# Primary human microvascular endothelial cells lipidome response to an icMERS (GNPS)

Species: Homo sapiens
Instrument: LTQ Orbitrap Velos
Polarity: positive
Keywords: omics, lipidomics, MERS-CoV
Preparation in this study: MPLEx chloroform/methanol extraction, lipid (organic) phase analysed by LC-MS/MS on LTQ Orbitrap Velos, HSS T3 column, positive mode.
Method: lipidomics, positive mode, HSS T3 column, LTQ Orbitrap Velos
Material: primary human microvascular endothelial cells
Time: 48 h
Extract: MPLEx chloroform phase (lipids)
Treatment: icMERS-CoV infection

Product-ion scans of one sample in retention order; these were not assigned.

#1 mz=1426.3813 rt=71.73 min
mzs: [147.065,149.044,207.032,221.083,225.042,239.094,266.998,281.050,282.051,285.008,299.060,341.016,355.068,359.027]
intensities: [26.2,66.6,33.7,93.0,73.8,26.3,32.8,100.0,23.6,36.1,61.9,60.0,52.9,44.6]

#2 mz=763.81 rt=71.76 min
mzs: [710.986,728.880,745.905,746.868]
intensities: [5.6,38.1,34.2,100.0]

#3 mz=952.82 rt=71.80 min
mzs: [603.577,605.587,606.580,607.562,627.580,629.585,653.559,917.853,935.807]
intensities: [33.9,6.0,12.9,9.1,4.5,5.8,52.6,6.0,100.0]

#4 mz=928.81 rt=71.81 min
mzs: [577.609,578.603,579.593,604.614,605.626,627.611,628.627,629.606,654.641,655.648,893.916,910.246,911.120,911.921]
intensities: [8.9,19.3,15.0,8.3,6.3,7.3,19.0,20.2,10.9,11.3,7.4,5.2,25.4,100.0]

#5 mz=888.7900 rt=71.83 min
mzs: [561.555,563.575,575.570,577.593,589.586,591.606,601.613,603.596,615.609,617.604,853.810,871.254,871.914]
intensities: [4.6,6.2,15.4,7.8,100.0,13.9,11.0,52.9,12.2,18.3,5.4,5.8,36.9]

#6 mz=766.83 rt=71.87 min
mzs: [711.699,730.871,731.869,747.967,748.929,749.869]
intensities: [8.3,12.7,21.0,6.1,100.0,14.9]

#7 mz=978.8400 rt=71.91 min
mzs: [608.738,609.738,627.594,629.624,631.620,632.643,633.620,651.599,653.590,655.625,657.636,679.627,943.965,961.856]
intensities: [15.1,18.8,4.5,17.7,8.6,8.6,10.3,7.3,12.5,6.9,5.4,24.3,6.0,100.0]

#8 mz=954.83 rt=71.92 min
mzs: [603.602,604.579,605.561,653.606,654.604,655.597,919.863,936.320,936.951,937.849]
intensities: [9.1,20.5,16.2,11.2,27.1,25.1,5.5,8.1,26.8,100.0]

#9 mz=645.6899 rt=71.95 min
mzs: [351.369,365.450,376.424,377.458,379.418,393.439,407.351,421.453,435.458,519.619,561.570,616.857,618.722,627.716]
intensities: [9.0,6.7,8.0,10.0,7.6,13.2,7.3,7.4,8.2,7.0,7.3,6.7,100.0,69.0]

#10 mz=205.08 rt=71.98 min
mzs: [111.946,119.916,135.117]
intensities: [84.4,90.5,100.0]

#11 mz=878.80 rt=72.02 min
mzs: [551.540,577.694,578.672,579.603,603.644,604.645,605.634,606.645,607.627,861.954]
intensities: [4.3,31.1,100.0,97.0,10.1,36.1,43.2,4.6,5.3,29.7]

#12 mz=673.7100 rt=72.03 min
mzs: [351.371,393.436,421.427,433.479,435.506,449.512,505.598,519.582,547.716,561.636,589.677,644.895,646.808,655.729]
intensities: [10.0,14.0,10.0,9.8,10.5,9.4,14.9,13.6,12.1,13.1,9.4,12.8,17.9,100.0]

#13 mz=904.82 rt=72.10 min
mzs: [603.702,604.672,605.566,632.598,633.653,887.146,887.889]
intensities: [28.0,100.0,94.7,4.0,4.7,6.7,28.9]

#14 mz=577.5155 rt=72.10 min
mzs: [95.085,97.100,107.085,109.101,111.116,121.101,123.116,135.116,137.132,149.132,239.236,247.241,265.251,577.516]
intensities: [66.4,29.9,8.1,48.0,13.8,24.8,24.3,28.1,11.3,14.5,15.8,12.2,23.2,100.0]

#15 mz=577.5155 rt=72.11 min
mzs: [123.113,135.111,137.110,149.147,151.128,165.184,221.236,239.242,247.250,265.266,313.295,321.295,503.543,559.612]
intensities: [5.7,10.3,8.0,8.3,6.3,7.0,6.0,45.0,23.5,100.0,26.8,23.1,11.1,6.0]

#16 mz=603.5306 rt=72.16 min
mzs: [93.069,95.085,97.101,107.085,109.101,111.116,121.101,123.116,135.116,149.132,163.147,247.241,265.251,603.532]
intensities: [8.0,39.8,22.6,8.7,28.7,12.1,30.1,13.4,32.7,17.2,7.1,15.8,34.3,100.0]

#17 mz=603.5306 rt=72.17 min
mzs: [135.090,149.135,151.143,165.174,247.217,265.255,321.290,339.268,529.490,547.519,585.590]
intensities: [8.9,7.7,4.4,4.5,24.8,100.0,22.4,31.7,20.2,4.5,5.9]

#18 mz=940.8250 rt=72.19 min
mzs: [589.605,591.601,603.598,617.627,627.601,639.588,641.617,647.688,653.630,655.645,667.657,905.849,923.271,923.932]
intensities: [4.8,27.3,13.6,11.2,11.1,20.0,37.5,8.0,10.8,5.9,9.3,8.4,15.0,100.0]

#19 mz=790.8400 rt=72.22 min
mzs: [737.791,755.805,772.881,773.826]
intensities: [11.3,100.0,12.4,26.4]

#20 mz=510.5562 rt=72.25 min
mzs: [272.276,300.306,338.392,339.371,340.401,356.388]
intensities: [100.0,5.4,25.5,7.7,15.2,30.9]

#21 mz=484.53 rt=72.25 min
mzs: [328.355,329.359,330.362,339.379,340.382,356.387,357.390,358.393]
intensities: [7.9,35.4,38.9,5.9,5.1,13.3,74.9,100.0]

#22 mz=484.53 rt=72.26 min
mzs: [330.386,358.423]
intensities: [100.0,72.1]

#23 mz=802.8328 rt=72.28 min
mzs: [536.589,574.637,745.823,746.790,766.767,767.833,770.866,783.886,784.894,785.856]
intensities: [4.8,4.5,4.3,14.3,5.9,14.2,4.8,10.7,46.7,100.0]

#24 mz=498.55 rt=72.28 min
mzs: [300.325,301.328,302.331,311.349,329.358,330.362,340.383,498.547]
intensities: [31.8,100.0,72.0,4.0,4.9,4.3,4.5,13.2]

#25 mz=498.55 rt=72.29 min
mzs: [301.376,302.335]
intensities: [100.0,70.1]

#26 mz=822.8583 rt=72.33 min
mzs: [523.487,549.592,551.613,577.641,715.896,734.802,739.860,757.934,769.954,771.857,787.823,790.950,804.900,805.864]
intensities: [52.7,76.6,65.5,47.7,20.7,16.7,26.3,45.0,40.7,18.4,38.4,14.2,100.0,31.4]

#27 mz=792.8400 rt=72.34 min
mzs: [739.914,757.094,757.921,775.013,775.919]
intensities: [12.8,7.3,100.0,19.1,59.1]

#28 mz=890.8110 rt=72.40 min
mzs: [563.590,577.593,589.674,591.622,603.637,605.587,617.626,619.630,631.639,873.850]
intensities: [12.0,44.6,11.2,100.0,26.4,15.1,32.0,5.5,6.4,24.0]

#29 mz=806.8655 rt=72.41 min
mzs: [731.676,754.025,771.209,771.955,788.152,789.070,789.960]
intensities: [12.3,18.3,6.9,75.3,7.7,34.6,100.0]

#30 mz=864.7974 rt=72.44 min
mzs: [537.561,551.580,563.615,565.572,577.608,579.596,591.604,593.600,605.604,619.638,847.871]
intensities: [10.0,26.8,42.3,91.3,74.5,18.5,100.0,7.0,24.4,6.0,16.1]

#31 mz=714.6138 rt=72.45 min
mzs: [369.399,695.784,696.846,697.721]
intensities: [100.0,4.3,14.2,25.5]

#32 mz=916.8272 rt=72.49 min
mzs: [577.644,589.568,591.560,603.555,615.646,617.582,629.594,631.598,643.605,645.637,899.888]
intensities: [4.4,14.3,7.9,55.3,5.2,100.0,4.8,16.0,7.1,5.6,38.6]

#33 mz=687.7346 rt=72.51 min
mzs: [418.489,419.494,435.488,463.539,477.538,505.522,519.655,533.586,547.566,589.642,603.678,631.756,660.785,669.760]
intensities: [12.6,13.2,15.3,12.2,11.9,11.9,12.6,12.6,13.4,14.1,14.9,15.1,13.7,100.0]

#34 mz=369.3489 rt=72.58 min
mzs: [95.085,109.101,121.101,123.116,133.101,135.116,147.116,149.132,161.132,175.147,215.179,243.210,259.241,369.350]
intensities: [22.3,28.1,15.0,13.7,14.0,33.4,55.3,19.2,42.9,20.2,17.7,13.8,15.9,100.0]

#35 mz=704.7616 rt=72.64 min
mzs: [284.274,326.319,338.403,340.356,380.395,394.428,436.460,646.710,668.839,669.786,673.772,674.884,686.761,687.732]
intensities: [45.0,4.3,4.8,56.3,17.6,4.6,7.1,4.3,6.1,10.3,6.2,6.6,58.8,100.0]

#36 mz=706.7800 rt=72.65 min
mzs: [328.395,356.393,671.731,689.033,689.778]
intensities: [5.0,13.5,4.2,37.4,100.0]

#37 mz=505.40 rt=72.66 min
mzs: [95.085,97.101,109.100,113.942,123.116,137.133,151.147,208.071,286.789,332.121,378.035,412.226,424.776,457.352]
intensities: [40.0,48.7,93.2,40.7,100.0,57.0,87.7,40.7,41.1,39.0,45.3,38.8,36.9,39.1]

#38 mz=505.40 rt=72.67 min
mzs: [109.101,111.147,123.135,151.117,167.006,179.206,225.194,253.250,283.081,301.095,435.461,445.392,487.485,488.408]
intensities: [6.0,9.2,7.6,11.4,5.0,5.7,5.2,5.4,15.3,5.3,6.2,5.1,100.0,9.2]

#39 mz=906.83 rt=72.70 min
mzs: [577.597,578.636,579.603,603.674,604.669,605.677,606.641,607.590,631.671,632.659,633.643,661.788,889.149,889.925]
intensities: [13.1,38.0,33.3,11.8,35.5,67.8,96.0,100.0,5.2,22.4,29.4,6.6,6.1,37.0]

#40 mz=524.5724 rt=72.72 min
mzs: [272.338,282.344,286.326,300.335,310.383,352.420,394.471,436.514]
intensities: [5.1,100.0,11.0,4.3,4.5,8.3,7.4,54.3]

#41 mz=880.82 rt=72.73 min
mzs: [551.625,552.604,553.587,577.721,578.732,579.651,580.588,581.541,605.688,606.686,607.618,635.685,863.111,863.920]
intensities: [6.8,12.7,11.7,22.8,76.3,100.0,73.6,79.1,17.4,68.6,84.9,4.7,6.3,20.1]

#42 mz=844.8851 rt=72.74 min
mzs: [537.631,561.703,575.707,577.628,690.828,785.888,789.887,809.885,810.882,811.973,814.056,818.009,827.903,828.894]
intensities: [8.6,6.0,6.2,4.7,4.5,7.9,8.5,22.3,21.9,5.7,5.7,4.8,100.0,87.1]

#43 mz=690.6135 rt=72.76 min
mzs: [100.099,123.117,175.970,186.098,318.764,337.152,421.461,467.053,564.024,586.424,661.739]
intensities: [13.6,18.1,14.4,14.8,16.1,14.5,38.0,14.5,16.5,16.4,100.0]

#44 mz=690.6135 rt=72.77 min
mzs: [369.342,661.917,662.916,672.812,673.802]
intensities: [100.0,14.0,5.3,12.8,19.6]

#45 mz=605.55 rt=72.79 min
mzs: [95.085,97.100,109.101,111.116,121.100,123.116,135.116,137.132,149.132,247.240,265.251,267.267,293.283,605.548]
intensities: [10.2,6.4,8.1,3.9,3.3,4.1,4.5,2.1,2.2,2.1,7.7,3.3,1.8,100.0]

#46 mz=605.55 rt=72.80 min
mzs: [135.135,149.163,239.275,247.249,265.259,266.277,267.276,293.281,321.320,336.411,341.353,349.344,531.583,587.688]
intensities: [9.9,9.8,10.1,24.2,100.0,15.2,33.1,29.4,26.3,8.1,25.7,8.3,17.0,8.3]

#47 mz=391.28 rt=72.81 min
mzs: [71.053,113.086,148.980,166.971,261.069,279.099,373.300]
intensities: [13.9,35.9,98.1,22.5,17.7,100.0,5.1]

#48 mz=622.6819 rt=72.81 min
mzs: [282.315,296.330,300.325,310.346,314.340,324.361,338.377,352.392,353.396,356.387,366.408,604.673,605.677,622.684]
intensities: [1.8,10.5,3.4,10.5,1.2,3.8,4.7,10.8,1.4,3.4,9.6,14.5,3.5,100.0]

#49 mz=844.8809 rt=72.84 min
mzs: [536.650,576.644,578.714,701.826,784.884,788.846,791.927,798.928,808.931,809.933,812.868,826.923,827.910]
intensities: [14.1,6.8,4.7,4.9,6.2,18.5,4.2,4.4,6.9,21.0,8.8,100.0,77.6]

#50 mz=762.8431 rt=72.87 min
mzs: [296.330,492.549,506.564,507.567,510.559,534.595,535.599,538.590,594.653,744.830,745.834,762.840]
intensities: [1.0,0.8,14.8,5.1,1.3,7.6,2.9,0.7,1.3,5.7,3.1,100.0]

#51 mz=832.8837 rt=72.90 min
mzs: [123.116,130.086,184.073,239.236,267.267,295.298,323.329,436.413,476.480,548.572,566.630,814.870]
intensities: [4.0,11.4,100.0,26.2,45.9,13.4,16.7,5.7,5.4,9.2,4.2,6.2]

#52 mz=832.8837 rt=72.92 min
mzs: [184.045,267.244,450.479,490.548,508.510,548.633,566.691,594.730,758.909,779.867,797.149,797.946,814.965,815.928]
intensities: [5.9,6.6,6.9,6.5,19.0,10.8,11.6,7.4,5.0,12.3,12.3,100.0,46.4,24.3]

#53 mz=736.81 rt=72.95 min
mzs: [356.416,372.445,680.921,718.210,719.721]
intensities: [10.5,5.0,10.3,5.7,100.0]

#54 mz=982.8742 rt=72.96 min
mzs: [603.640,605.677,627.619,631.672,655.686,657.709,659.690,681.717,683.691,685.722,709.724,947.971,965.941]
intensities: [17.1,4.3,6.5,11.6,14.2,4.3,6.9,5.1,42.3,4.2,4.1,12.3,100.0]

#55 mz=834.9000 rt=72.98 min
mzs: [535.382,563.466,668.704,781.906,799.056,799.910,802.906,816.907,817.915]
intensities: [4.2,8.2,7.0,12.5,9.2,100.0,4.4,39.0,62.5]

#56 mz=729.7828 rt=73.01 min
mzs: [477.531,505.538,519.570,547.607,561.616,589.678,603.671,617.757,631.705,645.687,659.847,671.757,673.673,711.760]
intensities: [12.4,9.6,9.5,9.5,10.1,10.7,8.5,9.2,10.6,9.8,9.7,8.6,14.6,100.0]

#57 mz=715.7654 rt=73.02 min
mzs: [350.403,369.371,392.444,434.527,448.505,477.557,518.629,520.736,672.844,686.851,688.890,689.847,697.940,698.847]
intensities: [27.8,25.5,52.7,46.8,13.3,10.0,32.4,9.8,14.6,28.8,17.8,11.9,23.5,100.0]

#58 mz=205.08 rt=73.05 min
mzs: [135.117,179.213]
intensities: [100.0,74.6]

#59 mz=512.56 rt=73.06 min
mzs: [356.387,357.390,358.393]
intensities: [18.8,93.8,100.0]

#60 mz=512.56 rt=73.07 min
mzs: [358.413]
intensities: [100.0]

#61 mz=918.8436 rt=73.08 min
mzs: [563.552,577.603,591.629,603.613,605.630,617.657,619.621,631.634,633.653,645.665,647.680,659.657,901.296,901.977]
intensities: [15.3,15.9,59.9,15.8,78.5,61.5,100.0,19.9,17.4,30.4,7.6,15.1,7.8,35.4]

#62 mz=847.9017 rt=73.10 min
mzs: [549.539,551.590,575.522,577.666,603.648,773.904,776.890,795.904,813.351,813.966,830.292,830.974,831.924]
intensities: [18.7,8.0,20.7,21.2,4.5,6.0,4.9,21.4,10.7,65.4,4.7,44.3,100.0]

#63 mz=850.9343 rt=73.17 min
mzs: [551.530,577.499,815.041,815.896,832.917,833.867]
intensities: [9.1,12.4,11.9,11.9,100.0,6.9]

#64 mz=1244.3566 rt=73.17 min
mzs: [352.393,608.668,609.671,610.674,636.699,637.702,638.705]
intensities: [5.6,65.0,94.5,34.4,62.0,100.0,38.6]

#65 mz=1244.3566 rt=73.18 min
mzs: [608.964,609.763,610.672,637.031,637.751,638.580]
intensities: [87.0,61.7,4.7,100.0,68.5,7.0]

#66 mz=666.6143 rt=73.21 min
mzs: [272.307,369.342,576.688,610.525,648.750,649.673]
intensities: [6.8,100.0,8.9,5.0,8.7,8.2]

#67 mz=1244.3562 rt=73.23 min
mzs: [237.083,296.330,324.361,352.392,356.393,414.998,590.652,608.668,618.682,636.699,784.075,876.080,1098.948,1149.507]
intensities: [4.2,9.4,10.0,21.8,4.8,4.2,6.7,100.0,5.2,98.6,4.9,4.8,4.4,4.1]

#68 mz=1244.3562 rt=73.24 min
mzs: [608.802,609.648,636.822,637.598]
intensities: [92.4,15.6,100.0,20.1]

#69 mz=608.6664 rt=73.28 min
mzs: [590.724,591.740]
intensities: [100.0,53.3]

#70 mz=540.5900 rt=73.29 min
mzs: [300.325,301.328,302.331,329.358,340.383,540.596]
intensities: [40.8,100.0,57.7,4.6,4.6,5.4]

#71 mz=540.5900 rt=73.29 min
mzs: [302.360]
intensities: [100.0]

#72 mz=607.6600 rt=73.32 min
mzs: [588.821,590.885,591.846]
intensities: [20.5,100.0,26.1]

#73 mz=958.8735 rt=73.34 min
mzs: [575.593,603.651,631.685,657.751,659.707,685.718,687.732,942.020]
intensities: [5.3,51.6,78.7,4.3,100.0,5.8,37.8,41.0]

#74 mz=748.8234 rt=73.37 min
mzs: [328.341,730.956,731.852]
intensities: [5.1,22.9,100.0]

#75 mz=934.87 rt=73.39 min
mzs: [578.569,579.558,605.665,606.590,607.539,632.621,633.644,634.642,635.601,660.640,661.620,688.664,689.653,917.894]
intensities: [45.6,42.3,63.3,92.7,100.0,30.6,55.8,66.2,69.1,41.3,57.8,20.6,32.1,52.3]

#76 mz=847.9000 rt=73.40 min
mzs: [548.652,734.947,794.879,811.989,812.967,814.106,829.123,830.086,830.991]
intensities: [6.7,4.6,7.2,8.1,51.4,4.8,6.4,49.7,100.0]

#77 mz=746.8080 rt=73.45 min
mzs: [338.398,340.381,605.667,648.833,688.798,710.833,711.904,715.961,716.883,718.001,728.851,729.875]
intensities: [5.5,16.3,4.7,5.3,5.3,7.0,13.9,9.0,11.1,6.1,73.3,100.0]

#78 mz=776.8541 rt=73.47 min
mzs: [370.439,757.974,759.144,759.862]
intensities: [6.2,6.2,37.1,100.0]

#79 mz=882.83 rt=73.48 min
mzs: [579.583,580.606,581.589,607.671,608.670,609.619,864.976]
intensities: [28.2,95.0,100.0,12.0,46.1,54.8,13.5]

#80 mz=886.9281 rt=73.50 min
mzs: [603.690,621.736,827.946,831.888,842.040,851.988,852.967,854.070,855.923,869.981,870.965]
intensities: [4.5,4.4,6.9,7.8,4.4,21.1,16.1,5.8,4.8,100.0,98.2]

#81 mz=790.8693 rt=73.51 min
mzs: [506.564,520.579,534.595,535.598,538.590,562.626,772.861,773.865,790.870]
intensities: [0.5,0.6,11.3,4.2,1.0,0.7,3.8,2.1,100.0]

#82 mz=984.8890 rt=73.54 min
mzs: [601.542,605.570,629.565,633.613,657.599,659.632,661.686,683.625,685.623,687.617,711.651,715.690,949.838,967.840]
intensities: [13.9,14.4,20.0,7.6,17.5,9.2,7.7,21.6,37.8,19.9,11.3,5.7,15.2,100.0]

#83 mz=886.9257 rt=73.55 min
mzs: [602.807,618.714,620.736,827.042,828.993,831.060,834.068,841.006,851.008,852.060,855.002,869.085,870.003]
intensities: [5.4,4.0,5.4,4.7,4.9,18.5,4.1,4.4,6.1,22.5,6.6,87.3,100.0]

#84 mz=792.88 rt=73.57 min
mzs: [534.878,536.052,563.967,773.654,774.413]
intensities: [21.9,64.7,5.1,11.9,100.0]

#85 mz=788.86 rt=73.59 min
mzs: [183.975,324.362,520.652,690.823,704.829,730.913,732.877,752.969,753.939,754.909,756.988,769.962,770.979,771.956]
intensities: [6.2,6.9,6.2,40.6,7.4,8.9,8.8,8.3,34.5,7.2,9.4,16.9,100.0,90.8]

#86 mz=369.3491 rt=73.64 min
mzs: [95.085,109.101,135.116,147.116,149.132,161.132,175.147,189.163,215.179,233.226,243.210,259.241,287.272,369.350]
intensities: [4.4,5.5,9.9,13.5,5.5,13.1,5.8,4.1,4.9,4.2,5.9,5.4,4.3,100.0]

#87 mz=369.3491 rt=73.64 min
mzs: [135.096,147.121,161.108,175.114,189.169,203.200,215.147,233.203,243.207,257.275,259.219,273.221,287.272,369.354]
intensities: [45.4,46.0,62.6,32.9,49.1,48.4,34.4,64.2,100.0,60.6,48.2,35.4,55.2,91.1]

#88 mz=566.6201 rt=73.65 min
mzs: [272.333,283.031,286.344,300.358,454.552,510.541,520.761,522.698,548.680]
intensities: [44.1,19.5,58.7,100.0,15.2,9.5,16.3,9.1,20.8]

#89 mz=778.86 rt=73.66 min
mzs: [356.433,371.350,372.404,759.925,760.978,761.866,778.868]
intensities: [13.3,5.6,5.5,4.2,24.9,100.0,75.1]

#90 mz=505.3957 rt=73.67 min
mzs: [95.085,97.100,105.889,109.100,123.116,137.132,139.007,179.897,384.454,415.068]
intensities: [67.9,41.5,27.2,100.0,61.3,40.2,33.6,27.0,30.4,33.1]

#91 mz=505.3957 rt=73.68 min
mzs: [123.146,137.103,151.183,179.214,268.307,309.351,365.327,393.414,403.458,445.275,447.447,487.468,488.305,497.148]
intensities: [6.6,11.5,8.7,5.6,13.2,8.3,11.1,8.6,5.2,5.9,6.6,100.0,6.4,7.1]
